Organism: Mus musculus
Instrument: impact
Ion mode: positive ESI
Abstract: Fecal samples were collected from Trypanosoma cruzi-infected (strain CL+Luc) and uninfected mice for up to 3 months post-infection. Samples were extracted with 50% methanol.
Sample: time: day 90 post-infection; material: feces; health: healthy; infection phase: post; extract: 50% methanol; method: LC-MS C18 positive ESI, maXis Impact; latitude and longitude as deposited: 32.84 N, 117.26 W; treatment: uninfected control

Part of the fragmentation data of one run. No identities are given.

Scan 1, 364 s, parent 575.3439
|| m/z || norm. int. (%) ||
|| 116.076 || 7 ||
|| 124.116 || 5 ||
|| 158.101 || 7 ||
|| 172.119 || 12 ||
|| 206.102 || 7 ||
|| 207.104 || 2 ||
|| 229.158 || 10 ||
|| 271.184 || 100 ||
|| 272.186 || 19 ||
|| 273.193 || 2 ||
|| 299.178 || 50 ||
|| 300.182 || 9 ||
|| 319.187 || 31 ||
|| 320.189 || 5 ||
|| 321.183 || 3 ||
|| 347.183 || 8 ||
|| 412.261 || 13 ||
|| 413.267 || 3 ||

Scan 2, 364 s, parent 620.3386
|| m/z || norm. int. (%) ||
|| 148.009 || 5 ||
|| 162.060 || 10 ||
|| 208.065 || 8 ||
|| 230.046 || 100 ||
|| 231.049 || 15 ||
|| 282.027 || 4 ||
|| 307.185 || 4 ||
|| 335.220 || 6 ||
|| 355.267 || 8 ||
|| 393.972 || 5 ||
|| 413.268 || 33 ||
|| 414.271 || 8 ||
|| 431.282 || 5 ||
|| 475.992 || 4 ||
|| 477.987 || 7 ||
|| 540.003 || 22 ||
|| 558.016 || 9 ||
|| 618.443 || 5 ||

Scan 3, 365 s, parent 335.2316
|| m/z || norm. int. (%) ||
|| 93.074 || 6 ||
|| 95.090 || 3 ||
|| 105.075 || 7 ||
|| 107.092 || 5 ||
|| 119.090 || 4 ||
|| 123.084 || 15 ||
|| 135.122 || 4 ||
|| 151.080 || 100 ||
|| 151.116 || 6 ||
|| 152.082 || 8 ||
|| 153.086 || 4 ||
|| 177.096 || 6 ||
|| 187.150 || 4 ||
|| 191.110 || 12 ||
|| 247.084 || 3 ||
|| 259.101 || 4 ||
|| 294.245 || 4 ||
|| 333.200 || 4 ||

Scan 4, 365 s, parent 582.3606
|| m/z || norm. int. (%) ||
|| 128.054 || 1 ||
|| 146.065 || 100 ||
|| 147.068 || 8 ||
|| 159.120 || 2 ||
|| 161.137 || 1 ||
|| 162.060 || 9 ||
|| 174.059 || 55 ||
|| 175.063 || 5 ||
|| 190.053 || 4 ||
|| 192.070 || 59 ||
|| 193.073 || 8 ||
|| 195.143 || 1 ||
|| 208.065 || 4 ||
|| 337.255 || 3 ||
|| 338.258 || 1 ||
|| 355.266 || 11 ||
|| 356.270 || 2 ||
|| 373.272 || 2 ||

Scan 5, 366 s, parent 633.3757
|| m/z || norm. int. (%) ||
|| 85.034 || 72 ||
|| 93.076 || 27 ||
|| 119.090 || 21 ||
|| 121.105 || 28 ||
|| 122.032 || 43 ||
|| 130.090 || 94 ||
|| 131.091 || 27 ||
|| 133.107 || 38 ||
|| 144.107 || 93 ||
|| 145.107 || 29 ||
|| 157.107 || 34 ||
|| 183.068 || 30 ||
|| 274.115 || 44 ||
|| 411.257 || 50 ||
|| 456.313 || 25 ||
|| 472.344 || 24 ||
|| 563.377 || 100 ||
|| 564.379 || 28 ||

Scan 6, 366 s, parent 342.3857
|| m/z || norm. int. (%) ||
|| 83.091 || 12 ||
|| 95.091 || 17 ||
|| 107.090 || 17 ||
|| 109.106 || 14 ||
|| 119.090 || 11 ||
|| 151.080 || 13 ||
|| 184.213 || 37 ||
|| 186.226 || 100 ||
|| 187.230 || 11 ||
|| 200.205 || 11 ||
|| 202.221 || 59 ||
|| 266.037 || 10 ||
|| 324.294 || 14 ||
|| 340.361 || 34 ||

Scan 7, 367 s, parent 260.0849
|| m/z || norm. int. (%) ||
|| 130.070 || 3 ||
|| 158.066 || 3 ||
|| 159.073 || 4 ||
|| 174.042 || 3 ||
|| 175.050 || 6 ||
|| 184.079 || 3 ||
|| 200.074 || 5 ||
|| 202.036 || 3 ||
|| 203.044 || 26 ||
|| 204.048 || 4 ||
|| 212.074 || 5 ||
|| 216.052 || 20 ||
|| 217.058 || 5 ||
|| 228.051 || 5 ||
|| 230.030 || 12 ||
|| 245.054 || 100 ||
|| 246.057 || 12 ||
|| 247.051 || 4 ||

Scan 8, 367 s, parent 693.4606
|| m/z || norm. int. (%) ||
|| 131.075 || 8 ||
|| 621.420 || 100 ||
|| 622.420 || 29 ||
|| 623.426 || 7 ||

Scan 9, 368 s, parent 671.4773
|| m/z || norm. int. (%) ||
|| 59.059 || 2 ||
|| 103.080 || 16 ||
|| 117.096 || 11 ||
|| 131.044 || 2 ||
|| 131.075 || 100 ||
|| 132.079 || 11 ||
|| 171.103 || 2 ||
|| 175.137 || 7 ||
|| 189.117 || 8 ||
|| 219.164 || 2 ||
|| 277.218 || 2 ||
|| 279.236 || 2 ||
|| 293.218 || 2 ||
|| 335.223 || 3 ||
|| 337.236 || 2 ||
|| 351.186 || 2 ||
|| 668.470 || 2 ||
|| 669.480 || 3 ||

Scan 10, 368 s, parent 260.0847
|| m/z || norm. int. (%) ||
|| 130.070 || 4 ||
|| 158.065 || 2 ||
|| 159.072 || 4 ||
|| 175.049 || 7 ||
|| 184.079 || 3 ||
|| 200.075 || 8 ||
|| 202.037 || 2 ||
|| 203.044 || 25 ||
|| 204.048 || 3 ||
|| 205.040 || 2 ||
|| 212.076 || 5 ||
|| 216.052 || 18 ||
|| 217.059 || 3 ||
|| 228.050 || 4 ||
|| 230.031 || 15 ||
|| 245.054 || 100 ||
|| 246.058 || 12 ||
|| 247.052 || 4 ||

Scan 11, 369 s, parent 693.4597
|| m/z || norm. int. (%) ||
|| 131.076 || 8 ||
|| 621.420 || 100 ||
|| 622.425 || 28 ||
|| 623.422 || 6 ||

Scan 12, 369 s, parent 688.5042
|| m/z || norm. int. (%) ||
|| 103.080 || 15 ||
|| 104.084 || 3 ||
|| 117.096 || 8 ||
|| 131.075 || 100 ||
|| 132.078 || 8 ||
|| 175.136 || 4 ||
|| 189.116 || 15 ||
|| 219.164 || 2 ||
|| 233.180 || 3 ||
|| 247.159 || 5 ||
|| 251.191 || 2 ||
|| 305.199 || 2 ||
|| 335.223 || 5 ||
|| 363.239 || 2 ||
|| 374.108 || 2 ||
|| 379.249 || 3 ||
|| 621.419 || 24 ||
|| 671.463 || 2 ||

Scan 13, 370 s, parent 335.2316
|| m/z || norm. int. (%) ||
|| 105.075 || 36 ||
|| 121.107 || 39 ||
|| 133.108 || 38 ||
|| 151.082 || 100 ||
|| 152.083 || 30 ||
|| 233.121 || 29 ||
|| 294.249 || 38 ||
|| 333.208 || 34 ||

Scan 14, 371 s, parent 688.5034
|| m/z || norm. int. (%) ||
|| 103.082 || 13 ||
|| 117.095 || 8 ||
|| 131.075 || 100 ||
|| 132.077 || 8 ||
|| 175.135 || 5 ||
|| 189.117 || 21 ||
|| 226.110 || 4 ||
|| 247.159 || 7 ||
|| 277.218 || 7 ||
|| 335.219 || 9 ||
|| 357.280 || 14 ||
|| 358.283 || 4 ||
|| 373.202 || 6 ||
|| 495.347 || 3 ||
|| 621.419 || 35 ||
|| 685.414 || 4 ||
|| 685.492 || 3 ||
|| 686.452 || 4 ||

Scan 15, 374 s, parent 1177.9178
|| m/z || norm. int. (%) ||
|| 339.272 || 5 ||
|| 340.274 || 1 ||
|| 357.281 || 100 ||
|| 358.285 || 26 ||
|| 359.286 || 4 ||
|| 373.277 || 1 ||
|| 375.292 || 18 ||
|| 376.295 || 5 ||
|| 393.302 || 2 ||
|| 767.585 || 2 ||
|| 768.586 || 1 ||
|| 785.593 || 11 ||
|| 786.597 || 6 ||
|| 787.600 || 1 ||

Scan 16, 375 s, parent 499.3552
|| m/z || norm. int. (%) ||
|| 93.074 || 6 ||
|| 109.107 || 7 ||
|| 123.122 || 4 ||
|| 135.124 || 4 ||
|| 149.101 || 6 ||
|| 150.105 || 4 ||
|| 175.123 || 5 ||
|| 195.010 || 5 ||
|| 333.245 || 5 ||
|| 399.260 || 6 ||
|| 433.275 || 6 ||
|| 449.258 || 4 ||
|| 479.314 || 14 ||
|| 480.318 || 4 ||
|| 481.332 || 5 ||
|| 482.330 || 5 ||
|| 496.313 || 6 ||
|| 497.324 || 100 ||

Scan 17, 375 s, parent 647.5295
|| m/z || norm. int. (%) ||
|| 81.076 || 3 ||
|| 95.091 || 6 ||
|| 109.107 || 6 ||
|| 121.105 || 4 ||
|| 123.122 || 5 ||
|| 137.137 || 4 ||
|| 155.113 || 3 ||
|| 179.148 || 4 ||
|| 195.143 || 3 ||
|| 243.216 || 7 ||
|| 261.224 || 24 ||
|| 262.229 || 5 ||
|| 279.235 || 100 ||
|| 280.239 || 20 ||
|| 297.246 || 33 ||
|| 298.249 || 8 ||
|| 315.255 || 4 ||
|| 357.282 || 5 ||

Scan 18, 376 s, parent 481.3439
|| m/z || norm. int. (%) ||
|| 95.091 || 3 ||
|| 109.105 || 2 ||
|| 131.090 || 2 ||
|| 149.100 || 8 ||
|| 184.077 || 3 ||
|| 189.132 || 3 ||
|| 191.108 || 3 ||
|| 306.282 || 100 ||
|| 307.286 || 38 ||
|| 308.288 || 4 ||
|| 313.214 || 5 ||
|| 341.210 || 7 ||
|| 397.276 || 12 ||
|| 398.278 || 4 ||
|| 463.323 || 2 ||
|| 468.275 || 2 ||
|| 479.285 || 2 ||
|| 479.312 || 3 ||

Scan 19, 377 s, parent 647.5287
|| m/z || norm. int. (%) ||
|| 81.075 || 3 ||
|| 95.091 || 6 ||
|| 109.106 || 6 ||
|| 121.106 || 3 ||
|| 123.122 || 4 ||
|| 135.121 || 3 ||
|| 137.138 || 5 ||
|| 149.137 || 3 ||
|| 161.137 || 4 ||
|| 223.174 || 3 ||
|| 243.214 || 5 ||
|| 261.225 || 24 ||
|| 262.229 || 3 ||
|| 279.235 || 100 ||
|| 280.240 || 20 ||
|| 297.245 || 28 ||
|| 298.248 || 6 ||
|| 315.256 || 4 ||

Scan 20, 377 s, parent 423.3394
|| m/z || norm. int. (%) ||
|| 81.075 || 3 ||
|| 95.090 || 3 ||
|| 105.073 || 3 ||
|| 107.089 || 3 ||
|| 121.108 || 4 ||
|| 145.104 || 3 ||
|| 147.123 || 4 ||
|| 149.101 || 100 ||
|| 149.137 || 5 ||
|| 150.104 || 13 ||
|| 159.122 || 5 ||
|| 175.118 || 4 ||
|| 185.136 || 3 ||
|| 187.150 || 3 ||
|| 189.131 || 11 ||
|| 201.134 || 3 ||
|| 203.146 || 7 ||
|| 245.156 || 3 ||

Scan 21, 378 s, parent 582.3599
|| m/z || norm. int. (%) ||
|| 128.055 || 3 ||
|| 145.106 || 2 ||
|| 146.065 || 100 ||
|| 147.068 || 10 ||
|| 174.059 || 66 ||
|| 175.062 || 8 ||
|| 192.070 || 89 ||
|| 193.073 || 11 ||
|| 199.151 || 2 ||
|| 213.167 || 2 ||
|| 245.158 || 5 ||
|| 247.173 || 2 ||
|| 273.187 || 2 ||
|| 337.255 || 3 ||
|| 355.266 || 70 ||
|| 356.269 || 20 ||
|| 357.273 || 2 ||
|| 373.275 || 2 ||

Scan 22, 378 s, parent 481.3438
|| m/z || norm. int. (%) ||
|| 95.092 || 3 ||
|| 133.105 || 4 ||
|| 149.101 || 16 ||
|| 149.139 || 4 ||
|| 165.091 || 3 ||
|| 184.077 || 18 ||
|| 189.132 || 6 ||
|| 191.110 || 4 ||
|| 229.124 || 3 ||
|| 299.260 || 3 ||
|| 306.282 || 100 ||
|| 307.286 || 37 ||
|| 308.287 || 5 ||
|| 313.215 || 6 ||
|| 341.209 || 6 ||
|| 397.276 || 20 ||
|| 398.274 || 7 ||
|| 409.342 || 5 ||

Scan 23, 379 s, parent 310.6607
|| m/z || norm. int. (%) ||
|| 145.106 || 9 ||
|| 147.122 || 8 ||
|| 159.121 || 8 ||
|| 186.028 || 12 ||
|| 199.152 || 9 ||
|| 202.021 || 17 ||
|| 204.038 || 9 ||
|| 213.168 || 8 ||
|| 220.032 || 21 ||
|| 222.048 || 17 ||
|| 230.017 || 17 ||
|| 238.043 || 30 ||
|| 240.059 || 26 ||
|| 248.027 || 38 ||
|| 266.037 || 100 ||
|| 267.040 || 13 ||
|| 284.048 || 12 ||
|| 293.215 || 15 ||

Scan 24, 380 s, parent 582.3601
|| m/z || norm. int. (%) ||
|| 128.055 || 2 ||
|| 146.065 || 100 ||
|| 147.068 || 10 ||
|| 159.121 || 2 ||
|| 174.059 || 63 ||
|| 175.063 || 8 ||
|| 192.070 || 84 ||
|| 193.073 || 10 ||
|| 199.153 || 2 ||
|| 213.168 || 2 ||
|| 227.183 || 2 ||
|| 245.157 || 5 ||
|| 247.173 || 2 ||
|| 273.188 || 2 ||
|| 337.257 || 3 ||
|| 355.266 || 69 ||
|| 356.269 || 20 ||
|| 357.272 || 2 ||

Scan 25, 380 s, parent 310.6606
|| m/z || norm. int. (%) ||
|| 123.049 || 14 ||
|| 145.106 || 13 ||
|| 147.121 || 11 ||
|| 184.013 || 8 ||
|| 186.028 || 13 ||
|| 202.023 || 19 ||
|| 204.038 || 14 ||
|| 213.168 || 10 ||
|| 220.033 || 27 ||
|| 222.048 || 18 ||
|| 230.016 || 17 ||
|| 238.044 || 41 ||
|| 240.057 || 34 ||
|| 248.027 || 54 ||
|| 266.037 || 100 ||
|| 267.040 || 12 ||
|| 284.048 || 12 ||
|| 293.214 || 14 ||

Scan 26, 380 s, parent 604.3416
|| m/z || norm. int. (%) ||
|| 146.064 || 5 ||
|| 147.069 || 1 ||
|| 174.060 || 4 ||
|| 192.071 || 9 ||
|| 193.072 || 2 ||
|| 214.052 || 100 ||
|| 215.055 || 10 ||
|| 248.026 || 1 ||
|| 266.036 || 3 ||
|| 355.266 || 9 ||
|| 356.270 || 4 ||
|| 357.275 || 2 ||
|| 413.269 || 38 ||
|| 414.272 || 10 ||
|| 415.276 || 1 ||
|| 421.074 || 4 ||
|| 431.280 || 3 ||
|| 432.283 || 2 ||

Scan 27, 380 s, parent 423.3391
|| m/z || norm. int. (%) ||
|| 81.075 || 4 ||
|| 93.076 || 4 ||
|| 95.091 || 4 ||
|| 107.089 || 4 ||
|| 109.102 || 4 ||
|| 123.049 || 14 ||
|| 135.123 || 5 ||
|| 137.065 || 11 ||
|| 145.105 || 5 ||
|| 149.064 || 5 ||
|| 149.101 || 100 ||
|| 149.139 || 7 ||
|| 150.105 || 5 ||
|| 159.120 || 6 ||
|| 163.078 || 6 ||
|| 189.132 || 10 ||
|| 203.146 || 10 ||
|| 324.368 || 10 ||

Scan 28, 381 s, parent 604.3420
|| m/z || norm. int. (%) ||
|| 146.065 || 6 ||
|| 147.068 || 2 ||
|| 174.058 || 6 ||
|| 192.071 || 10 ||
|| 193.074 || 2 ||
|| 214.051 || 100 ||
|| 215.055 || 12 ||
|| 248.027 || 2 ||
|| 266.036 || 3 ||
|| 355.266 || 10 ||
|| 356.272 || 3 ||
|| 357.272 || 2 ||
|| 413.268 || 40 ||
|| 414.271 || 10 ||
|| 415.281 || 2 ||
|| 421.076 || 4 ||
|| 431.279 || 4 ||
|| 602.279 || 2 ||

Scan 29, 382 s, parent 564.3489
|| m/z || norm. int. (%) ||
|| 133.108 || 8 ||
|| 145.106 || 6 ||
|| 146.065 || 100 ||
|| 147.068 || 7 ||
|| 161.137 || 6 ||
|| 174.059 || 53 ||
|| 175.063 || 12 ||
|| 192.069 || 60 ||
|| 199.154 || 5 ||
|| 213.169 || 6 ||
|| 215.182 || 5 ||
|| 245.158 || 5 ||
|| 273.190 || 6 ||
|| 355.266 || 98 ||
|| 356.268 || 25 ||
|| 556.825 || 5 ||
|| 561.346 || 13 ||
|| 562.352 || 11 ||

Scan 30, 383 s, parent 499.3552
|| m/z || norm. int. (%) ||
|| 124.043 || 3 ||
|| 131.075 || 7 ||
|| 145.107 || 3 ||
|| 149.101 || 5 ||
|| 187.041 || 4 ||
|| 275.206 || 4 ||
|| 333.243 || 12 ||
|| 337.260 || 4 ||
|| 355.226 || 3 ||
|| 461.293 || 17 ||
|| 461.793 || 6 ||
|| 462.264 || 4 ||
|| 462.296 || 4 ||
|| 479.314 || 7 ||
|| 481.329 || 3 ||
|| 496.319 || 3 ||
|| 497.322 || 100 ||
|| 497.804 || 20 ||

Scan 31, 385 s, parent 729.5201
|| m/z || norm. int. (%) ||
|| 59.058 || 2 ||
|| 103.080 || 21 ||
|| 115.078 || 2 ||
|| 117.096 || 12 ||
|| 121.108 || 1 ||
|| 131.075 || 100 ||
|| 132.078 || 9 ||
|| 175.138 || 8 ||
|| 189.117 || 11 ||
|| 219.163 || 2 ||
|| 233.179 || 3 ||
|| 247.162 || 2 ||
|| 335.215 || 1 ||
|| 339.265 || 2 ||
|| 411.222 || 2 ||
|| 726.464 || 1 ||
|| 727.392 || 2 ||
|| 727.436 || 2 ||

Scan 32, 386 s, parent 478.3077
|| m/z || norm. int. (%) ||
|| 81.079 || 7 ||
|| 104.113 || 11 ||
|| 109.105 || 10 ||
|| 121.106 || 11 ||
|| 123.123 || 7 ||
|| 133.107 || 6 ||
|| 135.122 || 8 ||
|| 149.102 || 23 ||
|| 161.140 || 7 ||
|| 177.166 || 6 ||
|| 184.077 || 30 ||
|| 189.133 || 7 ||
|| 306.283 || 22 ||
|| 307.287 || 7 ||
|| 337.277 || 100 ||
|| 338.283 || 26 ||
|| 475.292 || 13 ||
|| 475.787 || 7 ||

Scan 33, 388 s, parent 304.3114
|| m/z || norm. int. (%) ||
|| 91.060 || 100 ||
|| 92.063 || 7 ||
|| 107.091 || 1 ||
|| 180.106 || 2 ||
|| 212.241 || 97 ||
|| 213.246 || 14 ||
|| 214.250 || 2 ||

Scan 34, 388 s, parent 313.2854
|| m/z || norm. int. (%) ||
|| 79.060 || 6 ||
|| 81.076 || 8 ||
|| 91.058 || 7 ||
|| 93.076 || 10 ||
|| 95.092 || 11 ||
|| 97.107 || 8 ||
|| 105.076 || 6 ||
|| 107.090 || 8 ||
|| 109.105 || 7 ||
|| 133.106 || 11 ||
|| 135.087 || 7 ||
|| 147.120 || 6 ||
|| 149.103 || 7 ||
|| 159.118 || 11 ||
|| 275.204 || 6 ||
|| 293.214 || 100 ||
|| 294.219 || 16 ||
|| 295.226 || 9 ||

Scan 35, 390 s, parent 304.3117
|| m/z || norm. int. (%) ||
|| 91.059 || 83 ||
|| 92.063 || 7 ||
|| 212.241 || 100 ||
|| 213.246 || 11 ||

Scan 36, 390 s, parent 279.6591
|| m/z || norm. int. (%) ||
|| 86.102 || 16 ||
|| 95.091 || 9 ||
|| 104.112 || 42 ||
|| 112.996 || 17 ||
|| 125.004 || 23 ||
|| 131.007 || 23 ||
|| 136.936 || 21 ||
|| 149.023 || 19 ||
|| 154.947 || 16 ||
|| 162.952 || 13 ||
|| 180.962 || 22 ||
|| 184.077 || 100 ||
|| 190.967 || 15 ||
|| 198.971 || 30 ||
|| 210.971 || 9 ||
|| 216.982 || 23 ||
|| 228.982 || 17 ||
|| 240.103 || 13 ||

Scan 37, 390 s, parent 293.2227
|| m/z || norm. int. (%) ||
|| 91.060 || 41 ||
|| 93.075 || 27 ||
|| 95.052 || 28 ||
|| 95.093 || 23 ||
|| 105.072 || 27 ||
|| 107.092 || 37 ||
|| 109.070 || 22 ||
|| 109.108 || 31 ||
|| 121.071 || 24 ||
|| 121.107 || 35 ||
|| 147.085 || 22 ||
|| 151.117 || 100 ||
|| 164.124 || 44 ||
|| 165.131 || 27 ||
|| 184.077 || 29 ||
|| 275.203 || 24 ||

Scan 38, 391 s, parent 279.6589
|| m/z || norm. int. (%) ||
|| 95.092 || 41 ||
|| 104.114 || 58 ||
|| 107.089 || 14 ||
|| 109.108 || 22 ||
|| 112.996 || 14 ||
|| 125.004 || 28 ||
|| 131.006 || 27 ||
|| 136.936 || 21 ||
|| 139.037 || 19 ||
|| 149.016 || 15 ||
|| 154.947 || 18 ||
|| 172.957 || 15 ||
|| 180.962 || 42 ||
|| 184.078 || 100 ||
|| 190.969 || 15 ||
|| 198.974 || 46 ||
|| 216.982 || 23 ||
|| 235.004 || 27 ||

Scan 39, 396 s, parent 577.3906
|| m/z || norm. int. (%) ||
|| 97.071 || 12 ||
|| 109.070 || 16 ||
|| 123.085 || 9 ||
|| 141.023 || 57 ||
|| 142.027 || 6 ||
|| 159.033 || 14 ||
|| 159.122 || 6 ||
|| 161.137 || 7 ||
|| 203.146 || 9 ||
|| 257.194 || 29 ||
|| 258.198 || 8 ||
|| 271.209 || 21 ||
|| 299.240 || 6 ||
|| 365.322 || 15 ||
|| 383.333 || 100 ||
|| 384.336 || 26 ||
|| 401.343 || 26 ||
|| 402.347 || 11 ||

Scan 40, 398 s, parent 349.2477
|| m/z || norm. int. (%) ||
|| 95.053 || 43 ||
|| 107.090 || 40 ||
|| 121.070 || 46 ||
|| 133.106 || 40 ||
|| 149.138 || 51 ||
|| 214.085 || 38 ||
|| 325.211 || 100 ||
|| 333.178 || 46 ||

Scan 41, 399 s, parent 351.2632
|| m/z || norm. int. (%) ||
|| 93.077 || 5 ||
|| 95.091 || 4 ||
|| 107.089 || 6 ||
|| 109.108 || 6 ||
|| 121.030 || 5 ||
|| 123.049 || 31 ||
|| 150.060 || 4 ||
|| 151.045 || 7 ||
|| 163.076 || 5 ||
|| 196.063 || 5 ||
|| 197.049 || 5 ||
|| 274.093 || 5 ||
|| 325.210 || 5 ||
|| 333.239 || 4 ||
|| 349.238 || 100 ||

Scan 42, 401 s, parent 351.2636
|| m/z || norm. int. (%) ||
|| 83.091 || 1 ||
|| 95.056 || 1 ||
|| 95.092 || 2 ||
|| 111.049 || 1 ||
|| 121.107 || 1 ||
|| 123.049 || 100 ||
|| 124.052 || 6 ||
|| 137.064 || 5 ||
|| 149.064 || 4 ||
|| 149.136 || 1 ||
|| 151.044 || 1 ||
|| 151.080 || 2 ||
|| 163.081 || 6 ||
|| 165.096 || 1 ||
|| 293.142 || 1 ||
|| 305.249 || 6 ||
|| 333.246 || 12 ||
|| 349.237 || 4 ||

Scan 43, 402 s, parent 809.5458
|| m/z || norm. int. (%) ||
|| 103.081 || 21 ||
|| 131.075 || 61 ||
|| 132.078 || 19 ||
|| 483.304 || 18 ||
|| 737.506 || 100 ||
|| 738.510 || 45 ||

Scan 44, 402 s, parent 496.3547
|| m/z || norm. int. (%) ||
|| 86.102 || 4 ||
|| 104.112 || 23 ||
|| 105.116 || 1 ||
|| 125.005 || 6 ||
|| 184.077 || 100 ||
|| 185.080 || 6 ||
|| 186.081 || 1 ||
|| 258.111 || 3 ||
|| 313.278 || 5 ||
|| 314.279 || 1 ||
|| 478.331 || 4 ||
|| 479.335 || 1 ||

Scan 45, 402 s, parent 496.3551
|| m/z || norm. int. (%) ||
|| 86.101 || 7 ||
|| 104.112 || 22 ||
|| 105.116 || 2 ||
|| 125.005 || 7 ||
|| 166.068 || 1 ||
|| 184.078 || 100 ||
|| 185.081 || 8 ||
|| 258.113 || 3 ||
|| 313.278 || 5 ||
|| 314.281 || 1 ||
|| 478.332 || 4 ||
|| 479.333 || 1 ||

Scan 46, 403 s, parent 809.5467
|| m/z || norm. int. (%) ||
|| 131.076 || 56 ||
|| 335.198 || 30 ||
|| 337.239 || 16 ||
|| 353.202 || 21 ||
|| 459.253 || 15 ||
|| 465.338 || 26 ||
|| 466.342 || 17 ||
|| 481.321 || 16 ||
|| 487.379 || 26 ||
|| 518.324 || 29 ||
|| 737.503 || 100 ||
|| 738.509 || 38 ||
|| 807.533 || 24 ||

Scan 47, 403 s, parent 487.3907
|| m/z || norm. int. (%) ||
|| 107.090 || 29 ||
|| 109.104 || 29 ||
|| 135.121 || 24 ||
|| 147.121 || 56 ||
|| 149.104 || 27 ||
|| 151.079 || 20 ||
|| 159.123 || 35 ||
|| 171.122 || 23 ||
|| 185.137 || 32 ||
|| 189.131 || 19 ||
|| 313.279 || 20 ||
|| 325.225 || 21 ||
|| 423.330 || 43 ||
|| 441.336 || 61 ||
|| 442.347 || 31 ||
|| 484.318 || 100 ||
|| 485.320 || 69 ||

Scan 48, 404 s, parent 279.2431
|| m/z || norm. int. (%) ||
|| 67.061 || 41 ||
|| 79.061 || 20 ||
|| 81.076 || 100 ||
|| 82.078 || 7 ||
|| 91.060 || 7 ||
|| 93.075 || 15 ||
|| 95.091 || 85 ||
|| 105.077 || 8 ||
|| 107.090 || 15 ||
|| 109.106 || 37 ||
|| 123.122 || 9 ||
|| 131.091 || 17 ||
|| 135.120 || 10 ||
|| 147.122 || 8 ||
|| 149.137 || 9 ||
|| 151.152 || 11 ||
|| 159.119 || 9 ||
|| 173.138 || 11 ||

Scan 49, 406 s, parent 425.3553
|| m/z || norm. int. (%) ||
|| 95.092 || 5 ||
|| 109.108 || 4 ||
|| 121.106 || 7 ||
|| 123.121 || 5 ||
|| 133.104 || 5 ||
|| 149.100 || 100 ||
|| 150.104 || 8 ||
|| 165.096 || 4 ||
|| 175.116 || 16 ||
|| 189.132 || 55 ||
|| 190.135 || 5 ||
|| 191.112 || 4 ||
|| 201.131 || 6 ||
|| 203.146 || 7 ||
|| 215.145 || 6 ||
|| 257.193 || 6 ||
|| 335.189 || 6 ||
|| 353.202 || 5 ||

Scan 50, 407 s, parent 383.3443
|| m/z || norm. int. (%) ||
|| 81.076 || 32 ||
|| 95.091 || 33 ||
|| 105.075 || 33 ||
|| 107.090 || 31 ||
|| 119.090 || 31 ||
|| 121.107 || 36 ||
|| 131.090 || 38 ||
|| 133.106 || 52 ||
|| 145.105 || 76 ||
|| 147.122 || 76 ||
|| 149.137 || 36 ||
|| 157.106 || 74 ||
|| 159.121 || 100 ||
|| 161.138 || 54 ||
|| 173.137 || 48 ||
|| 213.166 || 33 ||
|| 281.231 || 33 ||
|| 365.322 || 58 ||

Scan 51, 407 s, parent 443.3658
|| m/z || norm. int. (%) ||
|| 109.106 || 9 ||
|| 123.121 || 5 ||
|| 135.121 || 8 ||
|| 147.121 || 5 ||
|| 149.101 || 100 ||
|| 149.137 || 6 ||
|| 150.106 || 13 ||
|| 151.081 || 14 ||
|| 165.095 || 8 ||
|| 174.109 || 7 ||
|| 175.116 || 15 ||
|| 189.132 || 71 ||
|| 190.135 || 10 ||
|| 191.110 || 5 ||
|| 201.131 || 6 ||
|| 203.147 || 16 ||
|| 215.148 || 5 ||
|| 425.343 || 13 ||

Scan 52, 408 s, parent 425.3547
|| m/z || norm. int. (%) ||
|| 95.093 || 4 ||
|| 109.106 || 4 ||
|| 121.106 || 3 ||
|| 135.123 || 5 ||
|| 149.101 || 100 ||
|| 149.136 || 6 ||
|| 150.106 || 12 ||
|| 151.082 || 4 ||
|| 174.109 || 4 ||
|| 175.117 || 15 ||
|| 187.116 || 4 ||
|| 189.131 || 49 ||
|| 190.134 || 4 ||
|| 201.131 || 6 ||
|| 203.146 || 17 ||
|| 215.146 || 5 ||
|| 309.260 || 5 ||
|| 335.194 || 4 ||

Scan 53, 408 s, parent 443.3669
|| m/z || norm. int. (%) ||
|| 95.091 || 4 ||
|| 107.091 || 6 ||
|| 109.105 || 5 ||
|| 121.106 || 5 ||
|| 133.106 || 3 ||
|| 135.121 || 6 ||
|| 149.101 || 100 ||
|| 149.137 || 6 ||
|| 150.104 || 12 ||
|| 151.081 || 7 ||
|| 174.109 || 4 ||
|| 175.116 || 15 ||
|| 189.132 || 64 ||
|| 190.135 || 9 ||
|| 191.110 || 6 ||
|| 201.130 || 5 ||
|| 203.147 || 12 ||
|| 425.345 || 8 ||

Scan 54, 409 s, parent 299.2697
|| m/z || norm. int. (%) ||
|| 81.075 || 53 ||
|| 83.091 || 35 ||
|| 91.060 || 27 ||
|| 93.075 || 35 ||
|| 95.091 || 100 ||
|| 97.106 || 39 ||
|| 105.075 || 34 ||
|| 107.090 || 40 ||
|| 109.106 || 47 ||
|| 119.091 || 36 ||
|| 121.106 || 66 ||
|| 123.122 || 23 ||
|| 133.106 || 51 ||
|| 135.122 || 50 ||
|| 147.122 || 42 ||
|| 149.137 || 32 ||
|| 161.137 || 41 ||
|| 163.153 || 24 ||

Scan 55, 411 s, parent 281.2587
|| m/z || norm. int. (%) ||
|| 79.060 || 21 ||
|| 81.076 || 70 ||
|| 83.092 || 46 ||
|| 91.060 || 26 ||
|| 93.076 || 45 ||
|| 95.091 || 100 ||
|| 97.107 || 38 ||
|| 105.075 || 30 ||
|| 107.091 || 46 ||
|| 109.107 || 57 ||
|| 119.091 || 29 ||
|| 121.106 || 42 ||
|| 123.122 || 29 ||
|| 133.105 || 48 ||
|| 135.122 || 29 ||
|| 147.122 || 36 ||
|| 149.138 || 26 ||
|| 161.137 || 22 ||

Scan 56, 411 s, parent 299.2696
|| m/z || norm. int. (%) ||
|| 69.077 || 19 ||
|| 81.076 || 59 ||
|| 83.092 || 45 ||
|| 91.061 || 21 ||
|| 93.075 || 35 ||
|| 95.091 || 100 ||
|| 97.106 || 29 ||
|| 105.075 || 27 ||
|| 107.091 || 42 ||
|| 109.106 || 55 ||
|| 119.091 || 29 ||
|| 121.106 || 49 ||
|| 123.122 || 29 ||
|| 133.106 || 47 ||
|| 135.121 || 40 ||
|| 147.121 || 32 ||
|| 149.137 || 28 ||
|| 161.137 || 26 ||

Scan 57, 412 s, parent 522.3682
|| m/z || norm. int. (%) ||
|| 86.103 || 5 ||
|| 104.112 || 18 ||
|| 105.115 || 2 ||
|| 125.005 || 5 ||
|| 131.075 || 5 ||
|| 184.077 || 100 ||
|| 185.080 || 6 ||
|| 258.113 || 3 ||
|| 339.292 || 3 ||
|| 403.232 || 1 ||
|| 504.347 || 5 ||
|| 505.353 || 2 ||
|| 519.322 || 1 ||
|| 520.337 || 1 ||

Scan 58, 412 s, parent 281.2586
|| m/z || norm. int. (%) ||
|| 69.077 || 27 ||
|| 79.061 || 24 ||
|| 81.075 || 60 ||
|| 83.091 || 43 ||
|| 91.060 || 25 ||
|| 93.075 || 54 ||
|| 95.091 || 100 ||
|| 97.107 || 40 ||
|| 105.075 || 31 ||
|| 107.091 || 51 ||
|| 109.106 || 46 ||
|| 119.091 || 41 ||
|| 121.106 || 34 ||
|| 133.106 || 38 ||
|| 135.122 || 40 ||
|| 147.122 || 44 ||
|| 149.137 || 21 ||
|| 161.138 || 25 ||

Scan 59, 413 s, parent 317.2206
|| m/z || norm. int. (%) ||
|| 81.078 || 100 ||

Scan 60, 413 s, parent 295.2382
|| m/z || norm. int. (%) ||
|| 79.060 || 36 ||
|| 81.076 || 42 ||
|| 83.054 || 26 ||
|| 91.060 || 47 ||
|| 93.076 || 67 ||
|| 95.055 || 25 ||
|| 95.090 || 49 ||
|| 105.075 || 35 ||
|| 107.091 || 48 ||
|| 109.105 || 47 ||
|| 119.090 || 39 ||
|| 133.106 || 39 ||
|| 135.121 || 42 ||
|| 151.117 || 96 ||
|| 161.137 || 32 ||
|| 163.116 || 25 ||
|| 179.147 || 100 ||
|| 277.220 || 28 ||

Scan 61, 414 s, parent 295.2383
|| m/z || norm. int. (%) ||
|| 79.060 || 28 ||
|| 81.076 || 47 ||
|| 91.060 || 45 ||
|| 93.075 || 77 ||
|| 95.091 || 54 ||
|| 105.075 || 40 ||
|| 107.090 || 56 ||
|| 109.107 || 38 ||
|| 119.091 || 32 ||
|| 121.105 || 26 ||
|| 133.106 || 26 ||
|| 135.122 || 38 ||
|| 149.028 || 30 ||
|| 151.117 || 100 ||
|| 153.132 || 31 ||
|| 161.135 || 26 ||
|| 179.148 || 84 ||
|| 277.219 || 30 ||

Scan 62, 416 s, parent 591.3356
|| m/z || norm. int. (%) ||
|| 124.081 || 2 ||
|| 180.106 || 33 ||
|| 181.109 || 4 ||
|| 273.163 || 1 ||
|| 299.142 || 4 ||
|| 300.146 || 1 ||
|| 301.158 || 100 ||
|| 302.161 || 19 ||
|| 303.172 || 13 ||
|| 304.176 || 3 ||
|| 466.236 || 16 ||
|| 467.240 || 5 ||
|| 468.239 || 1 ||

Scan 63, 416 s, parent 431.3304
|| m/z || norm. int. (%) ||
|| 121.106 || 9 ||
|| 133.106 || 8 ||
|| 145.108 || 8 ||
|| 147.121 || 13 ||
|| 149.101 || 7 ||
|| 157.106 || 21 ||
|| 159.120 || 11 ||
|| 161.138 || 7 ||
|| 175.116 || 13 ||
|| 253.199 || 75 ||
|| 254.202 || 20 ||
|| 255.215 || 19 ||
|| 271.209 || 100 ||
|| 272.212 || 16 ||
|| 273.224 || 16 ||
|| 355.264 || 9 ||
|| 413.307 || 18 ||
|| 415.323 || 9 ||

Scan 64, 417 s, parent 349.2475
|| m/z || norm. int. (%) ||
|| 95.092 || 49 ||
|| 107.091 || 36 ||
|| 119.090 || 40 ||
|| 121.034 || 32 ||
|| 123.048 || 100 ||
|| 137.066 || 32 ||
|| 151.079 || 36 ||
|| 214.079 || 42 ||
|| 337.207 || 44 ||

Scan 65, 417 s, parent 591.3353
|| m/z || norm. int. (%) ||
|| 124.080 || 2 ||
|| 180.106 || 35 ||
|| 181.109 || 4 ||
|| 273.164 || 1 ||
|| 299.142 || 6 ||
|| 301.158 || 100 ||
|| 302.161 || 18 ||
|| 303.173 || 18 ||
|| 304.176 || 3 ||
|| 466.236 || 24 ||
|| 467.239 || 8 ||
|| 468.243 || 1 ||

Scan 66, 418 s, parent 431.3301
|| m/z || norm. int. (%) ||
|| 95.092 || 9 ||
|| 107.091 || 9 ||
|| 121.105 || 17 ||
|| 133.107 || 16 ||
|| 139.043 || 15 ||
|| 147.123 || 18 ||
|| 149.100 || 14 ||
|| 157.106 || 26 ||
|| 159.121 || 16 ||
|| 173.135 || 10 ||
|| 175.118 || 10 ||
|| 253.197 || 74 ||
|| 254.204 || 14 ||
|| 255.214 || 14 ||
|| 271.208 || 100 ||
|| 272.211 || 17 ||
|| 273.226 || 15 ||
|| 413.309 || 17 ||

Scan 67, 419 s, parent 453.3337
|| m/z || norm. int. (%) ||
|| 99.086 || 8 ||
|| 109.108 || 15 ||
|| 115.042 || 100 ||
|| 121.105 || 11 ||
|| 122.032 || 9 ||
|| 127.080 || 9 ||
|| 133.104 || 14 ||
|| 135.123 || 10 ||
|| 137.064 || 23 ||
|| 145.109 || 8 ||
|| 159.122 || 12 ||
|| 171.123 || 8 ||
|| 198.132 || 9 ||
|| 205.126 || 9 ||
|| 361.271 || 27 ||
|| 451.276 || 9 ||

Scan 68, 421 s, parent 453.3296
|| m/z || norm. int. (%) ||
|| 109.106 || 55 ||
|| 115.041 || 91 ||
|| 119.091 || 34 ||
|| 123.086 || 41 ||
|| 131.092 || 33 ||
|| 133.090 || 34 ||
|| 137.136 || 33 ||
|| 147.123 || 34 ||
|| 151.080 || 42 ||
|| 165.095 || 66 ||
|| 317.245 || 100 ||
|| 318.256 || 39 ||
|| 357.280 || 56 ||
|| 389.216 || 42 ||

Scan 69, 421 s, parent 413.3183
|| m/z || norm. int. (%) ||
|| 93.075 || 6 ||
|| 107.090 || 7 ||
|| 109.107 || 15 ||
|| 121.108 || 13 ||
|| 135.122 || 16 ||
|| 137.065 || 100 ||
|| 138.067 || 8 ||
|| 147.120 || 8 ||
|| 149.101 || 7 ||
|| 149.137 || 8 ||
|| 151.081 || 7 ||
|| 163.081 || 19 ||
|| 177.095 || 67 ||
|| 178.099 || 8 ||
|| 189.096 || 13 ||
|| 191.112 || 20 ||
|| 203.110 || 9 ||
|| 355.217 || 6 ||

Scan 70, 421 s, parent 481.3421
|| m/z || norm. int. (%) ||
|| 81.075 || 16 ||
|| 93.076 || 18 ||
|| 95.094 || 17 ||
|| 104.114 || 21 ||
|| 105.075 || 24 ||
|| 109.104 || 15 ||
|| 149.101 || 35 ||
|| 163.119 || 16 ||
|| 165.095 || 87 ||
|| 180.075 || 16 ||
|| 184.083 || 18 ||
|| 187.040 || 39 ||
|| 205.129 || 18 ||
|| 224.096 || 88 ||
|| 317.248 || 100 ||
|| 318.249 || 28 ||
|| 464.291 || 23 ||
|| 479.290 || 42 ||

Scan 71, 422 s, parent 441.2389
|| m/z || norm. int. (%) ||
|| 109.105 || 23 ||
|| 119.089 || 14 ||
|| 121.104 || 17 ||
|| 133.105 || 26 ||
|| 135.121 || 17 ||
|| 143.112 || 11 ||
|| 144.086 || 25 ||
|| 147.123 || 17 ||
|| 149.100 || 100 ||
|| 151.084 || 12 ||
|| 161.104 || 12 ||
|| 161.137 || 10 ||
|| 165.096 || 40 ||
|| 174.107 || 11 ||
|| 189.132 || 56 ||
|| 190.136 || 12 ||
|| 203.114 || 15 ||
|| 438.283 || 13 ||

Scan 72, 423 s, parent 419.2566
|| m/z || norm. int. (%) ||
|| 81.077 || 8 ||
|| 95.090 || 14 ||
|| 107.091 || 8 ||
|| 109.107 || 9 ||
|| 121.105 || 7 ||
|| 123.123 || 12 ||
|| 133.109 || 7 ||
|| 151.081 || 10 ||
|| 151.115 || 11 ||
|| 182.060 || 7 ||
|| 187.154 || 7 ||
|| 195.105 || 12 ||
|| 197.085 || 100 ||
|| 198.089 || 9 ||
|| 201.168 || 7 ||
|| 231.104 || 16 ||
|| 235.099 || 17 ||
|| 237.116 || 11 ||

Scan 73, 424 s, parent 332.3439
|| m/z || norm. int. (%) ||
|| 91.060 || 83 ||
|| 92.062 || 6 ||
|| 240.273 || 100 ||
|| 241.276 || 21 ||
|| 242.279 || 2 ||

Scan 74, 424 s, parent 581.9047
|| m/z || norm. int. (%) ||
|| 81.076 || 9 ||
|| 103.081 || 14 ||
|| 109.106 || 9 ||
|| 117.096 || 36 ||
|| 131.075 || 100 ||
|| 175.136 || 13 ||
|| 189.116 || 10 ||
|| 203.185 || 8 ||
|| 230.124 || 10 ||
|| 233.177 || 9 ||
|| 259.139 || 8 ||
|| 461.283 || 10 ||
|| 548.356 || 100 ||
|| 548.854 || 42 ||
|| 549.355 || 13 ||
|| 579.388 || 11 ||
|| 579.426 || 15 ||
|| 580.383 || 12 ||
